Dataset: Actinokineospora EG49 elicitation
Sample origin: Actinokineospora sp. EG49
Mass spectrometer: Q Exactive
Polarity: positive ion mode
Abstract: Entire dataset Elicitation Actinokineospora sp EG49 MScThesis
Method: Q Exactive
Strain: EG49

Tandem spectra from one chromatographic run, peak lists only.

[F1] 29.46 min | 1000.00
53.0026;8,
55.0546;7,
57.0703;17,
58.0655;74,
59.0495;6,
62.9294;25,
64.9275;11,
69.0701;5,
70.0653;11,
71.0857;13,
81.0699;5,
83.0856;9,
84.0808;11,
85.1012;8,
87.0041;5,
88.0758;11,
89.0598;44,
91.0543;5,
97.1012;6,
98.9842;14,
101.0962;7,
117.0910;12,
133.0859;20,
145.1223;21,
149.0233;5,
177.1121;11,
189.1486;14,
221.1382;6,
257.2475;14,
283.2632;14,
301.2737;7,
700.5578;100,
701.5613;35,
702.5641;8,
705.5133;15,
706.5169;5

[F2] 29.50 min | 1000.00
53.0026;7,
55.0546;7,
57.0702;22,
58.0655;100,
59.0495;10,
59.0733;7,
60.0447;7,
62.9293;30,
64.9275;10,
70.0653;18,
71.0857;15,
83.0855;8,
84.0808;17,
85.1012;9,
87.0041;8,
88.0757;20,
89.0597;46,
97.1012;7,
98.9842;14,
101.0960;6,
103.0754;7,
113.9637;7,
117.0909;10,
133.0858;23,
145.1222;19,
177.1120;15,
189.1484;13,
221.1382;6,
257.2472;12,
283.2629;17,
301.2735;8,
700.5568;97,
701.5603;38,
702.5631;8,
705.5123;14,
721.4859;6

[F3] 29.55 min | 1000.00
53.0026;12,
55.0546;8,
57.0702;25,
58.0655;100,
59.0494;10,
62.9293;32,
64.9274;15,
69.0700;7,
70.0652;18,
71.0856;17,
72.0445;7,
83.0855;12,
84.0807;19,
85.1011;13,
87.0040;7,
88.0757;17,
89.0597;50,
91.0541;7,
95.0854;6,
97.1011;7,
98.9841;20,
103.0752;7,
117.0909;13,
133.0857;28,
145.1221;16,
149.0232;7,
177.1120;16,
189.1483;10,
257.2470;12,
283.2628;24,
301.2730;6,
309.2783;7,
656.5299;9,
700.5566;63,
701.5598;23,
705.5117;10

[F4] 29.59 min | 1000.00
53.0026;12,
55.0546;8,
57.0702;22,
58.0655;100,
59.0495;11,
60.0447;6,
62.9293;29,
64.9275;12,
69.0700;7,
70.0653;14,
71.0857;18,
72.0445;6,
74.0965;6,
83.0855;12,
84.0808;19,
85.1012;13,
88.0757;17,
89.0597;49,
97.1012;7,
98.9841;16,
103.0753;6,
117.0910;10,
133.0858;24,
145.1222;15,
149.0231;6,
177.1120;16,
189.1483;9,
257.2473;10,
283.2630;23,
284.2944;7,
309.2783;6,
383.3131;7,
656.5308;20,
657.5345;7,
700.5571;24,
701.5603;9

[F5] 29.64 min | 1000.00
57.0703;17,
58.0655;100,
59.0495;7,
59.0733;5,
60.0447;6,
62.9294;23,
64.9275;9,
70.0653;10,
71.0857;14,
73.0649;4,
83.0855;4,
84.0808;11,
85.1012;10,
88.0757;16,
89.0598;43,
98.9842;6,
101.0961;6,
103.0754;5,
117.0910;10,
121.9661;4,
133.0859;23,
145.1223;18,
177.1121;13,
189.1484;11,
221.1382;5,
257.2475;11,
283.2631;18,
284.2947;8,
301.2736;7,
309.2785;5,
383.3135;6,
656.5315;43,
657.5352;16,
661.4869;9,
677.4611;5,
700.5580;7

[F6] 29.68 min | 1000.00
53.0026;11,
55.0546;8,
57.0702;37,
58.0655;96,
59.0494;11,
62.9293;30,
64.9274;13,
69.0700;7,
70.0652;15,
71.0856;26,
81.0698;7,
83.0855;14,
84.0808;15,
85.1012;23,
88.0757;19,
89.0597;69,
97.1011;11,
98.9841;17,
101.0960;12,
111.1167;7,
117.0909;17,
133.0858;38,
145.1222;38,
177.1120;23,
189.1482;21,
221.1380;9,
257.2471;20,
283.2627;22,
284.2943;17,
301.2732;12,
383.3129;7,
656.5303;100,
657.5340;33,
661.4855;20,
662.4891;8,
677.4597;9

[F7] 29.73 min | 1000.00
53.0026;12,
55.0546;12,
57.0703;41,
58.0655;100,
59.0495;8,
62.9294;30,
64.9275;11,
69.0701;12,
70.0653;11,
71.0857;39,
73.0649;10,
81.0699;8,
83.0856;20,
84.0808;12,
85.1012;24,
88.0757;17,
89.0598;82,
97.1012;15,
98.9842;13,
101.0961;13,
111.1168;10,
117.0910;18,
133.0859;37,
145.1223;42,
177.1121;23,
189.1485;25,
221.1383;9,
257.2475;21,
283.2632;18,
284.2947;15,
301.2737;10,
656.5315;94,
657.5348;32,
661.4869;21,
662.4903;8,
677.4609;10

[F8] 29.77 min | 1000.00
55.0546;7,
57.0702;29,
58.0655;100,
59.0494;5,
62.9293;25,
64.9274;9,
69.0700;10,
70.0652;9,
71.0857;26,
81.0698;6,
83.0855;16,
84.0808;9,
85.1012;20,
88.0757;14,
89.0597;52,
95.0855;8,
97.1012;13,
98.9841;6,
101.0960;9,
111.1167;8,
117.0909;13,
133.0858;26,
145.1222;26,
177.1120;18,
189.1483;15,
221.1381;6,
257.2471;11,
283.2630;10,
284.2946;6,
301.2734;7,
656.5306;58,
657.5340;21,
658.5372;5,
661.4863;15,
662.4893;6,
677.4601;9

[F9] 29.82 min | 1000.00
53.0026;10,
55.0546;13,
57.0702;75,
58.0655;100,
62.9293;32,
64.9275;13,
69.0701;30,
70.0652;12,
71.0857;67,
81.0699;24,
83.0856;45,
84.0808;14,
85.1012;49,
88.0757;17,
89.0597;56,
95.0855;27,
97.1012;38,
98.9842;15,
107.0855;10,
109.1012;16,
111.1168;17,
117.0910;11,
121.1011;17,
123.1167;11,
125.0960;10,
133.0858;34,
135.1166;21,
139.1116;13,
145.1221;17,
149.1324;17,
163.1480;12,
177.1120;18,
189.1484;10,
257.2472;9,
656.5306;48,
657.5342;17

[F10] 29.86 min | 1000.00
53.0026;11,
55.0546;16,
57.0703;83,
58.0655;100,
62.9293;29,
64.9275;11,
69.0701;36,
70.0652;13,
71.0857;79,
81.0699;29,
83.0856;55,
84.0808;10,
85.1012;55,
88.0757;15,
89.0597;61,
95.0856;32,
97.0648;11,
97.1013;47,
98.9841;13,
107.0855;11,
109.1012;20,
111.1168;21,
117.0909;12,
121.1011;19,
123.1167;10,
125.0960;15,
133.0858;34,
135.1166;23,
139.1116;13,
145.1222;14,
149.1324;20,
153.1272;10,
163.1480;11,
177.1120;16,
303.3046;10,
656.5312;17

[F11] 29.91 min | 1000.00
53.0026;11,
55.0547;16,
57.0703;72,
58.0655;100,
62.9294;29,
64.9275;11,
69.0701;33,
70.0653;13,
71.0858;72,
81.0700;24,
83.0856;48,
84.0809;12,
85.1013;50,
88.0758;15,
89.0598;70,
95.0856;27,
97.1013;40,
98.9842;13,
109.1013;18,
111.1169;17,
117.0910;11,
121.1012;17,
123.1168;10,
125.0961;13,
133.0859;37,
135.1167;23,
139.1117;13,
145.1223;22,
149.1325;17,
153.1273;10,
163.1481;11,
177.1121;23,
189.1484;12,
612.5052;26,
613.5084;10,
656.5314;11

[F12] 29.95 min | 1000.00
53.0026;10,
55.0546;12,
57.0703;64,
58.0655;100,
62.9293;28,
64.9275;12,
69.0701;22,
70.0653;13,
71.0857;53,
73.0649;10,
81.0699;15,
83.0856;33,
84.0808;12,
85.1012;42,
88.0757;13,
89.0598;91,
95.0856;17,
97.1012;28,
98.9842;12,
101.0961;13,
109.1012;12,
111.1168;15,
117.0910;17,
121.1012;10,
133.0859;51,
135.1166;12,
145.1223;38,
149.1324;10,
177.1121;26,
189.1484;20,
221.1381;10,
257.2473;17,
301.2735;11,
612.5050;53,
613.5085;18,
617.4605;17

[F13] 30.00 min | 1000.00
53.0026;10,
55.0547;10,
57.0703;42,
58.0655;88,
59.0495;8,
62.9294;29,
64.9275;12,
69.0701;14,
70.0653;11,
71.0858;39,
73.0649;10,
81.0700;8,
83.0856;22,
84.0809;9,
85.1013;31,
88.0757;15,
89.0598;100,
95.0856;9,
97.1013;20,
98.9842;11,
101.0962;19,
111.1169;13,
117.0911;22,
133.0860;53,
135.1167;7,
145.1224;48,
177.1122;28,
189.1486;23,
221.1384;11,
257.2475;22,
301.2737;12,
612.5054;63,
613.5085;19,
617.4608;18,
618.4644;6,
633.4352;7

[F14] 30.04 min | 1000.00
53.0026;8,
55.0546;8,
57.0703;36,
58.0655;89,
62.9293;29,
64.9275;10,
69.0700;9,
70.0653;11,
71.0857;31,
73.0649;11,
83.0855;16,
84.0808;8,
85.1012;25,
87.0440;6,
88.0757;11,
89.0597;100,
95.0855;7,
97.1012;14,
98.9841;12,
101.0961;15,
103.0753;6,
111.1167;9,
117.0909;19,
133.0859;55,
145.1223;45,
177.1120;29,
189.1484;22,
221.1382;11,
257.2472;16,
301.2734;9,
427.2904;6,
612.5049;59,
613.5082;21,
617.4602;20,
618.4632;7,
633.4340;6

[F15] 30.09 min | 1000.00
53.0026;9,
55.0546;9,
57.0702;28,
58.0655;100,
59.0494;7,
62.9293;31,
64.9275;12,
69.0700;7,
70.0652;11,
71.0857;26,
72.0445;6,
73.0649;8,
81.0698;5,
83.0855;13,
84.0808;14,
85.1012;20,
87.0440;7,
88.0757;18,
89.0598;96,
97.1012;12,
98.9841;11,
101.0961;10,
103.0753;6,
111.1168;7,
117.0910;15,
133.0859;51,
136.0214;5,
145.1222;26,
177.1120;29,
189.1484;14,
221.1381;10,
257.2472;10,
301.2734;6,
612.5049;34,
613.5085;11,
617.4603;10

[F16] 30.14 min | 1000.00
53.0026;9,
55.0546;7,
57.0702;24,
58.0655;100,
59.0494;10,
59.0732;5,
62.9293;33,
64.9274;13,
69.0700;7,
70.0652;12,
71.0856;23,
72.0444;6,
73.0648;6,
83.0855;11,
84.0808;11,
85.1012;16,
87.0040;6,
87.0440;6,
88.0757;17,
89.0597;85,
97.1011;9,
98.9841;14,
101.0960;6,
103.0753;6,
111.1167;7,
117.0909;11,
121.9660;6,
133.0859;51,
145.1221;17,
177.1120;29,
189.1484;10,
221.1381;10,
257.2474;9,
612.5048;16,
613.5081;6,
617.4600;6

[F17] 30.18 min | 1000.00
53.0026;8,
55.0546;10,
57.0702;28,
58.0655;100,
59.0494;9,
59.0732;6,
62.9293;33,
64.9274;15,
69.0700;8,
70.0652;15,
71.0857;23,
73.0648;8,
83.0855;14,
84.0807;12,
85.1011;16,
87.0040;6,
87.0440;7,
88.0756;18,
89.0597;88,
95.0855;6,
97.1011;10,
98.9841;14,
101.0960;8,
103.0753;7,
111.1167;7,
117.0909;12,
121.9660;6,
133.0858;53,
145.1221;22,
177.1120;29,
189.1482;8,
221.1380;10,
257.2470;8,
568.4780;9,
573.4337;7,
612.5044;10

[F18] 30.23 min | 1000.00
53.0026;7,
55.0546;8,
57.0702;28,
58.0655;91,
59.0494;6,
59.0732;6,
62.9293;29,
64.9274;14,
69.0700;6,
70.0652;10,
71.0856;25,
73.0649;10,
83.0855;11,
84.0807;9,
85.1012;20,
87.0040;5,
87.0440;6,
88.0757;17,
89.0597;100,
97.1011;11,
98.9841;9,
101.0960;15,
103.0753;7,
111.1167;6,
117.0909;13,
121.9660;6,
133.0858;56,
145.1222;31,
177.1119;27,
189.1483;13,
221.1380;9,
257.2472;12,
301.2733;7,
568.4784;23,
569.4819;7,
573.4337;14

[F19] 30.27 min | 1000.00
53.0026;6,
55.0546;7,
57.0702;27,
58.0655;76,
59.0494;5,
62.9293;23,
64.9274;10,
69.0700;5,
70.0652;9,
71.0857;24,
73.0648;10,
83.0855;12,
84.0807;9,
85.1012;19,
87.0440;5,
88.0757;14,
89.0597;100,
97.1011;9,
98.9841;8,
101.0960;16,
103.0753;4,
111.1167;7,
117.0909;14,
133.0858;52,
145.1222;35,
177.1119;27,
189.1483;14,
221.1380;7,
257.2472;14,
301.2734;5,
383.2637;6,
568.4785;26,
569.4822;7,
573.4338;19,
574.4372;5,
589.4075;5

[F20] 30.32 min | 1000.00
53.0026;5,
55.0546;8,
57.0703;26,
58.0655;74,
59.0495;7,
62.9293;26,
64.9275;10,
69.0700;6,
70.0653;9,
71.0857;25,
73.0649;9,
83.0855;11,
84.0808;7,
85.1012;19,
87.0441;6,
88.0757;14,
89.0598;100,
97.1012;10,
98.9841;7,
101.0961;19,
103.0753;5,
111.1168;7,
117.0910;16,
133.0859;54,
145.1223;38,
177.1121;27,
189.1485;20,
221.1381;8,
257.2474;13,
301.2736;6,
383.2639;6,
568.4785;28,
569.4821;8,
573.4340;23,
574.4374;7,
589.4078;5

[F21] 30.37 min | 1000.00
53.0026;7,
55.0546;7,
57.0702;30,
58.0655;100,
59.0494;9,
60.0447;6,
62.9293;31,
64.9274;13,
69.0700;6,
70.0652;12,
71.0856;26,
73.0648;10,
83.0855;13,
84.0807;10,
85.1012;19,
87.0440;7,
88.0757;20,
89.0597;100,
97.1011;12,
98.9841;11,
101.0960;15,
103.0753;6,
111.1167;7,
117.0909;13,
133.0858;58,
145.1222;33,
177.1120;31,
189.1483;15,
221.1380;8,
257.2472;11,
301.2733;7,
568.4780;27,
569.4817;8,
573.4334;18,
574.4371;6,
589.4073;6

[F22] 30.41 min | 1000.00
53.0026;7,
55.0546;7,
57.0703;24,
58.0655;100,
59.0494;7,
59.0732;5,
60.0447;5,
62.9293;31,
64.9275;12,
69.0700;7,
70.0653;11,
71.0857;20,
72.0445;5,
73.0649;7,
83.0855;13,
84.0808;9,
85.1012;15,
87.0440;5,
88.0757;16,
89.0598;86,
91.0542;5,
97.1012;9,
98.9841;9,
101.0961;8,
103.0753;6,
111.1168;5,
117.0909;10,
133.0859;48,
136.0214;5,
145.1222;18,
177.1121;23,
189.1483;7,
221.1382;5,
257.2472;6,
568.4790;10,
573.4343;7

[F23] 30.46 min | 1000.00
53.0026;7,
55.0546;6,
57.0702;20,
58.0655;100,
59.0494;8,
59.0732;6,
60.0447;4,
62.9293;31,
64.9274;14,
69.0700;7,
70.0652;10,
71.0856;18,
72.0444;4,
73.0648;5,
74.0965;4,
83.0855;12,
84.0807;10,
85.1011;14,
87.0040;4,
87.0440;5,
88.0757;16,
89.0597;71,
91.0542;5,
97.1011;8,
98.9841;8,
101.0960;6,
103.0752;6,
111.1167;4,
117.0909;7,
121.9660;5,
133.0858;43,
145.1221;9,
177.1120;19,
221.1381;4,
257.2469;4,
568.4786;5

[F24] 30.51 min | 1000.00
53.0026;6,
55.0546;8,
57.0702;27,
58.0655;100,
59.0494;8,
59.0732;7,
60.0447;5,
62.9293;31,
64.9274;12,
69.0700;11,
70.0652;11,
71.0857;24,
73.0648;7,
74.0965;5,
83.0855;15,
84.0808;9,
85.1012;18,
87.0440;6,
88.0757;21,
89.0597;85,
91.0542;5,
97.1012;10,
98.9841;9,
101.0960;10,
103.0753;7,
111.1167;7,
117.0909;8,
121.9660;5,
133.0858;45,
136.0214;6,
145.1221;17,
177.1119;20,
189.1482;6,
221.1381;6,
257.2471;6,
529.4073;14

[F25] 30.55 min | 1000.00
53.0026;6,
55.0546;8,
57.0703;32,
58.0655;92,
59.0495;7,
59.0733;5,
62.9293;29,
64.9275;13,
69.0700;9,
70.0653;10,
71.0857;26,
73.0649;8,
81.0699;5,
83.0855;17,
84.0808;7,
85.1012;20,
88.0757;15,
89.0598;100,
95.0855;5,
97.1012;10,
98.9841;8,
101.0961;16,
103.0753;5,
111.1168;7,
117.0910;8,
133.0859;46,
136.0215;5,
145.1223;28,
177.1120;19,
189.1483;8,
257.2472;7,
355.0699;5,
371.1013;5,
524.4528;6,
529.4080;20,
530.4111;5

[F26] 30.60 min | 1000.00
53.0026;6,
55.0546;11,
57.0702;33,
58.0655;80,
59.0494;6,
62.9293;25,
64.9274;11,
69.0700;9,
70.0653;9,
71.0857;27,
73.0649;9,
83.0855;16,
84.0807;7,
85.1012;21,
88.0757;12,
89.0597;100,
95.0854;5,
97.1012;12,
98.9841;8,
101.0961;18,
103.0753;5,
111.1167;7,
117.0909;10,
133.0858;45,
145.1222;34,
177.1120;20,
189.1483;11,
223.0634;6,
257.2472;9,
284.2943;7,
339.2375;6,
355.0697;11,
371.1010;11,
524.4522;7,
529.4072;27,
530.4106;8

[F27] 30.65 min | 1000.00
55.0546;9,
57.0702;30,
58.0655;100,
59.0495;6,
59.0733;6,
62.9293;32,
64.9275;13,
69.0700;8,
70.0653;11,
71.0857;26,
73.0649;9,
83.0855;14,
84.0808;6,
85.1012;22,
88.0757;17,
89.0597;93,
97.1012;12,
98.9841;7,
101.0961;22,
103.0753;7,
111.1168;8,
117.0910;8,
133.0858;45,
136.0215;7,
145.1223;32,
177.1120;18,
189.1484;12,
223.0634;8,
257.2473;9,
284.2945;16,
339.2378;6,
355.0698;15,
371.1011;17,
524.4521;8,
529.4076;33,
530.4108;10

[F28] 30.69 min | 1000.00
53.0026;9,
55.0546;10,
57.0703;30,
58.0655;100,
59.0495;7,
62.9293;35,
64.9275;13,
69.0700;7,
70.0653;10,
71.0857;23,
72.0445;6,
73.0649;5,
74.0965;5,
83.0855;13,
84.0808;8,
85.1012;17,
88.0757;18,
89.0598;82,
97.1012;9,
98.9841;8,
101.0961;13,
103.0753;6,
111.1167;5,
117.0910;7,
121.9660;6,
133.0859;34,
145.1223;21,
177.1121;14,
189.1483;6,
223.0636;5,
257.2473;6,
278.2841;5,
284.2946;32,
355.0698;8,
371.1013;8,
529.4080;17

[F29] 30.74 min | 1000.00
53.0026;8,
55.0546;7,
57.0702;21,
58.0655;100,
59.0494;7,
59.0732;6,
62.9293;34,
64.9274;13,
69.0700;7,
70.0652;10,
71.0856;15,
72.0444;5,
74.0965;7,
81.0698;4,
83.0855;10,
84.0807;6,
85.1011;10,
87.0440;5,
88.0757;21,
89.0597;54,
91.0541;5,
95.0854;4,
97.1011;8,
98.9840;7,
101.0960;6,
103.0752;6,
117.0908;5,
121.9659;5,
133.0857;23,
145.1221;11,
177.1119;10,
278.2841;5,
284.2945;56,
285.2976;9,
371.1013;4,
529.4075;8

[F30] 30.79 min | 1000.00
53.0026;4,
55.0546;5,
57.0702;15,
58.0655;100,
59.0494;7,
59.0732;6,
60.0447;4,
62.9293;30,
64.9274;12,
69.0700;4,
70.0652;9,
71.0856;10,
72.0445;5,
74.0965;5,
83.0855;7,
84.0807;8,
85.1011;7,
88.0757;23,
89.0597;29,
97.1011;4,
98.9841;5,
103.0753;4,
121.9660;6,
133.0857;12,
136.0214;6,
145.1221;5,
177.1120;6,
284.2946;77,
285.2978;13

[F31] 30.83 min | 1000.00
53.0026;7,
55.0546;7,
57.0702;20,
58.0655;100,
59.0494;7,
59.0732;6,
60.0446;4,
62.9293;34,
64.9274;15,
69.0700;6,
70.0652;12,
71.0856;15,
72.0445;6,
74.0965;7,
83.0855;10,
84.0807;8,
85.1011;12,
88.0757;24,
89.0597;44,
97.1011;5,
98.9841;8,
101.0961;6,
103.0753;6,
121.9660;5,
126.0548;7,
133.0858;18,
136.0214;7,
145.1222;7,
177.1119;6,
264.2682;5,
278.2838;5,
284.2945;86,
285.2977;12,
485.3807;13

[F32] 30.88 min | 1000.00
53.0026;8,
55.0546;9,
57.0702;27,
58.0654;100,
59.0494;8,
59.0732;6,
62.9293;34,
64.9274;16,
69.0700;5,
70.0652;11,
71.0856;22,
72.0444;5,
73.0648;6,
74.0964;6,
83.0855;11,
84.0807;6,
85.1011;15,
88.0756;24,
89.0597;64,
97.1011;7,
98.9841;8,
101.0960;13,
103.0753;7,
117.0908;6,
121.9660;6,
126.0547;9,
133.0857;23,
136.0213;7,
145.1221;16,
177.1118;8,
278.2839;6,
284.2945;59,
285.2976;9,
485.3808;28,
486.3840;8,
674.6804;5

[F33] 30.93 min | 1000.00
55.0546;7,
57.0702;26,
58.0654;100,
59.0494;5,
59.0732;7,
60.0446;5,
62.9293;29,
64.9274;13,
70.0652;9,
71.0856;20,
73.0648;6,
74.0964;5,
83.0855;8,
84.0807;8,
85.1011;16,
88.0756;19,
89.0597;68,
97.1011;5,
98.9841;5,
101.0960;16,
103.0753;6,
117.0908;6,
121.9660;5,
126.0548;7,
133.0857;23,
136.0214;6,
145.1221;20,
177.1118;8,
189.1481;4,
284.2944;17,
295.2109;4,
485.3808;40,
486.3842;9,
832.6349;4

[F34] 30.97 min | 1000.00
53.0026;6,
55.0546;9,
57.0702;30,
58.0655;100,
59.0494;7,
59.0732;5,
62.9293;34,
64.9274;14,
69.0700;5,
70.0652;11,
71.0857;22,
73.0649;5,
74.0965;7,
83.0855;12,
84.0808;7,
85.1012;16,
88.0757;18,
89.0597;78,
97.1011;5,
98.9841;7,
101.0961;18,
103.0753;6,
117.0909;7,
121.9660;7,
126.0548;7,
133.0858;25,
136.0214;6,
145.1222;21,
177.1119;9,
189.1482;5,
278.2838;6,
284.2945;11,
437.3412;7,
485.3810;40,
486.3844;11,
832.6352;5

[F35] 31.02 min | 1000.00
53.0026;6,
55.0546;7,
57.0702;22,
58.0655;100,
59.0494;8,
59.0732;7,
60.0446;4,
62.9293;35,
64.9274;14,
70.0652;10,
71.0856;17,
74.0965;7,
83.0855;9,
84.0807;6,
85.1012;12,
88.0757;16,
89.0597;53,
91.0542;4,
97.1011;5,
98.9841;6,
101.0961;10,
103.0753;6,
117.0908;5,
121.9660;5,
126.0547;5,
133.0858;18,
136.0214;5,
145.1221;11,
177.1119;6,
278.2837;4,
437.3412;7,
459.3232;5,
485.3811;20,
486.3846;5

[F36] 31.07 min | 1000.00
55.0546;6,
57.0702;12,
58.0654;100,
59.0494;6,
59.0732;7,
60.0447;6,
62.9293;30,
64.9274;13,
70.0652;11,
71.0856;8,
74.0965;7,
83.0855;5,
84.0808;6,
85.1011;6,
88.0756;18,
89.0596;27,
98.9841;5,
101.0960;4,
103.0752;7,
121.9660;6,
126.0547;5,
133.0857;12,
136.0213;5,
145.1221;5,
177.1119;5,
278.2838;5,
437.3409;8,
459.3228;7,
485.3808;11

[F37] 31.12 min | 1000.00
53.0025;6,
55.0546;6,
57.0702;13,
58.0654;100,
59.0494;8,
59.0732;7,
60.0446;4,
62.9293;35,
64.9274;15,
70.0652;10,
71.0856;8,
72.0444;5,
74.0964;7,
83.0854;6,
84.0807;6,
85.1011;6,
88.0756;17,
89.0596;24,
91.0541;5,
98.9841;6,
103.0752;7,
121.9660;6,
126.0547;5,
133.0857;12,
136.0213;5,
177.1118;5,
264.2681;5,
278.2835;5,
437.3408;7,
459.3227;5,
485.3806;4

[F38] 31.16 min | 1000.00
53.0026;6,
55.0546;6,
57.0702;14,
58.0654;100,
59.0494;8,
59.0732;6,
60.0446;5,
62.9293;35,
64.9274;15,
69.0700;4,
70.0652;11,
71.0856;10,
72.0445;5,
74.0965;8,
83.0855;6,
84.0808;6,
85.1011;7,
88.0756;17,
89.0597;24,
91.0541;4,
98.9841;6,
103.0753;8,
110.0599;4,
121.9660;6,
133.0857;14,
136.0213;5,
177.1119;6,
219.1740;4,
264.2679;4,
278.2836;5,
674.6804;4

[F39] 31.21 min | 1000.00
55.0546;5,
57.0703;13,
58.0655;100,
59.0495;7,
59.0733;8,
60.0447;4,
62.9294;30,
64.9275;13,
70.0653;9,
71.0857;9,
74.0965;6,
83.0856;5,
84.0808;5,
85.1012;6,
88.0758;17,
89.0598;32,
101.0961;4,
103.0754;6,
121.9661;6,
133.0858;13,
177.1121;5,
441.3549;13

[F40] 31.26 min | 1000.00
53.0025;4,
55.0546;7,
57.0702;22,
58.0654;100,
59.0494;8,
59.0732;6,
62.9293;34,
64.9274;14,
70.0652;10,
71.0856;17,
74.0964;7,
83.0854;7,
84.0807;5,
85.1011;12,
88.0756;15,
89.0597;55,
91.0541;4,
98.9840;5,
101.0960;8,
103.0752;6,
110.0599;6,
117.0908;4,
121.9659;5,
133.0857;17,
136.0213;4,
145.1221;6,
177.1119;7,
278.2838;4,
441.3547;18,
442.3580;4
